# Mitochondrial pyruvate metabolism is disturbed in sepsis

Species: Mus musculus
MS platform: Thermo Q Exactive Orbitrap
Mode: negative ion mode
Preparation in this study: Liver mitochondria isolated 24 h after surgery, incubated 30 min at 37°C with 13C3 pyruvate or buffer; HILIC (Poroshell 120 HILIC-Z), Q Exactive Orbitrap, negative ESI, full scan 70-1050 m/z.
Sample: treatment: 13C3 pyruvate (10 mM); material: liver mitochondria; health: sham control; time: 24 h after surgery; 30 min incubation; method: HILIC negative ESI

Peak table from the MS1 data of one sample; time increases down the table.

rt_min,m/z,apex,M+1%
11.64,229.155,9.0e6,12
11.66,100.934,8.4e6,-
11.66,114.056,1.4e6,-
11.67,172.958,3.3e6,-
11.70,117.056,6.1e6,-
11.70,155.035,6.7e5,-
11.71,170.082,2.8e6,-
11.71,160.061,1.2e6,-
11.75,114.020,7.0e5,-
11.76,103.040,1.5e7,-
11.76,130.944,1.2e7,-
11.83,259.129,3.7e6,-
11.83,184.061,3.4e6,-
11.85,214.032,6.5e5,-
11.88,103.040,1.4e7,-
11.88,100.934,7.7e6,-
11.88,89.015,9.4e5,-
11.88,147.030,5.0e5,-
11.89,202.072,1.4e7,-
11.90,352.156,5.3e6,-
11.90,390.230,9.1e5,-
11.90,211.022,5.3e5,-
11.95,103.040,1.3e7,-
11.95,183.027,3.4e6,7
11.95,185.045,1.0e6,-
11.95,123.045,7.2e5,-
11.95,100.040,5.0e5,-
11.96,233.102,5.2e5,-
11.99,212.075,9.4e6,-
11.99,200.165,2.0e6,-
11.99,111.045,5.3e5,-
12.00,116.035,9.8e5,-
12.00,353.160,6.9e5,-
12.00,227.041,5.6e5,-
12.02,129.056,6.7e6,-
12.05,90.018,7.0e5,-
12.06,147.030,4.6e5,-
12.07,87.009,1.5e7,-
12.07,129.056,6.6e6,7
12.08,103.031,1.6e6,-
12.08,105.038,1.3e6,-
12.10,89.015,9.0e5,-
12.11,147.030,4.9e5,-
12.13,261.127,1.8e6,-
12.14,115.040,5.2e6,-
12.15,130.944,1.2e7,-
12.15,280.157,5.8e5,-
12.16,171.066,2.4e6,-
12.16,195.060,9.1e5,-
12.19,130.944,1.2e7,-
12.20,189.077,1.7e6,-
12.27,169.050,1.6e6,-
12.28,220.082,1.1e6,-
12.29,225.037,7.0e5,-
12.31,147.030,5.9e5,-
12.33,212.075,1.1e7,-
12.34,130.944,1.3e7,-
12.34,218.139,7.3e6,11
12.34,161.045,6.0e6,-
12.34,116.921,3.9e6,7
12.34,187.061,3.0e6,-
12.34,114.092,2.4e6,-
12.34,234.098,2.4e6,-
12.34,147.066,1.9e6,-
12.34,99.045,1.2e6,-
12.34,147.030,6.4e5,-
12.34,152.072,4.7e5,-
12.38,581.286,4.8e5,-
12.39,444.031,5.1e5,-
12.39,445.980,4.9e5,-
12.39,346.043,4.5e5,-
12.40,347.051,1.1e6,-
12.40,715.099,9.4e5,-
12.42,693.118,4.8e6,22
12.42,428.058,1.9e6,-
12.42,134.895,4.9e5,-
12.44,130.944,1.2e7,-
12.46,212.075,1.1e7,-
12.47,268.094,5.1e5,-
12.52,230.103,5.8e5,-
12.53,202.072,1.2e7,-
12.53,147.030,6.7e5,-
12.53,212.056,6.2e5,-
12.54,154.014,2.8e6,-
12.54,163.034,4.7e5,-
12.55,112.040,5.1e5,-
12.58,181.050,6.7e5,-
12.59,186.077,1.4e6,12
12.62,211.066,1.4e6,-
12.64,113.024,4.2e6,6
12.64,147.030,6.1e5,-
12.65,113.022,8.3e5,-
12.65,209.059,4.7e5,-
12.67,302.159,7.4e5,-
12.68,147.030,6.3e5,-
12.70,138.056,6.0e5,-
12.70,210.077,5.5e5,-
12.73,316.138,4.6e5,-
12.75,157.050,8.8e5,-
12.75,390.230,5.1e5,-
12.77,198.077,8.6e5,-
12.79,150.076,1.3e6,-
12.79,147.030,7.0e5,-
12.80,186.973,6.3e5,-
12.80,228.087,4.7e5,-
12.81,171.030,4.8e5,-
12.82,144.066,2.4e6,8
12.87,130.944,1.0e7,-
12.87,169.048,2.5e6,6
12.87,432.046,1.1e6,-
12.87,125.061,1.1e6,-
12.88,304.096,9.0e5,-
12.88,230.175,7.2e5,-
12.89,117.019,4.8e6,-
12.90,129.056,4.8e6,-
12.92,242.139,2.3e6,-
12.94,212.075,1.3e7,-
12.94,259.129,5.1e5,-
12.95,147.030,9.3e5,-
12.98,88.048,8.1e6,2
12.99,116.928,1.4e7,-
13.00,379.115,6.0e5,-
13.03,379.120,1.1e6,-
13.03,147.030,1.0e6,-
13.08,101.024,1.2e7,-
13.09,612.350,7.5e5,36
13.12,379.150,8.4e5,30
13.13,117.019,6.1e6,-
13.13,379.121,1.7e6,-
13.13,139.040,4.5e5,-
13.14,130.944,8.5e6,-
13.14,127.040,3.5e6,-
13.14,193.071,7.8e5,-
13.15,781.259,1.0e6,-
13.15,803.240,5.6e5,-
13.16,212.075,1.3e7,-
13.16,379.144,1.4e6,21
13.16,382.141,8.4e5,-
13.18,147.030,1.2e6,-
13.18,90.020,6.2e5,-
13.19,578.329,1.2e6,-
13.19,321.128,5.0e5,-
13.19,94.786,4.8e5,-
13.20,116.928,1.3e7,-
13.20,401.116,1.3e7,15
13.20,167.069,6.3e5,-
13.21,117.019,7.9e6,-
13.21,479.060,2.2e6,-
13.21,436.052,6.2e5,-
13.21,759.277,5.7e5,-
13.22,380.132,1.9e6,-
13.22,99.009,1.3e6,-
13.23,189.064,5.5e6,14
13.24,119.026,2.1e6,-
13.24,147.030,1.4e6,-
13.29,611.144,1.1e6,24
13.30,119.026,3.5e6,-
13.33,147.030,1.7e6,-
13.34,103.004,3.1e6,-
13.34,126.020,8.1e5,-
13.35,130.944,8.3e6,-
13.36,116.928,1.3e7,-
13.37,423.098,7.8e5,-
13.39,115.040,1.1e7,-
13.39,120.029,1.0e7,-
13.41,147.030,2.6e6,-
13.43,130.944,8.7e6,-
13.44,116.928,1.3e7,-
13.44,120.029,1.1e7,-
13.44,133.014,7.7e6,-
13.44,119.026,6.5e6,-
13.44,150.056,1.1e6,-
13.44,146.046,6.4e5,-
13.45,76.040,7.8e5,-
13.46,212.075,1.5e7,-
13.46,115.040,1.3e7,-
13.46,147.030,3.1e6,-
13.46,247.056,5.5e5,-
13.49,192.061,7.9e5,-
13.50,112.986,1.3e7,-
13.50,133.014,1.1e7,-
13.51,147.030,4.1e6,-
13.53,226.108,1.2e6,-
13.53,182.082,1.0e6,-
13.53,190.054,8.9e5,-
13.53,212.910,7.1e5,-
13.53,261.072,6.5e5,-
13.55,212.075,1.4e7,-
13.57,116.928,1.4e7,-
13.59,212.075,1.4e7,-
13.59,417.081,5.4e6,15
13.59,191.019,1.5e6,-
13.59,629.134,1.2e6,24
13.61,217.002,9.2e5,-
13.61,251.055,4.9e5,-
13.62,130.944,8.5e6,-
13.62,87.046,2.2e6,-
13.67,274.165,9.7e5,-
13.69,228.196,5.8e5,-
13.71,137.027,1.4e7,-
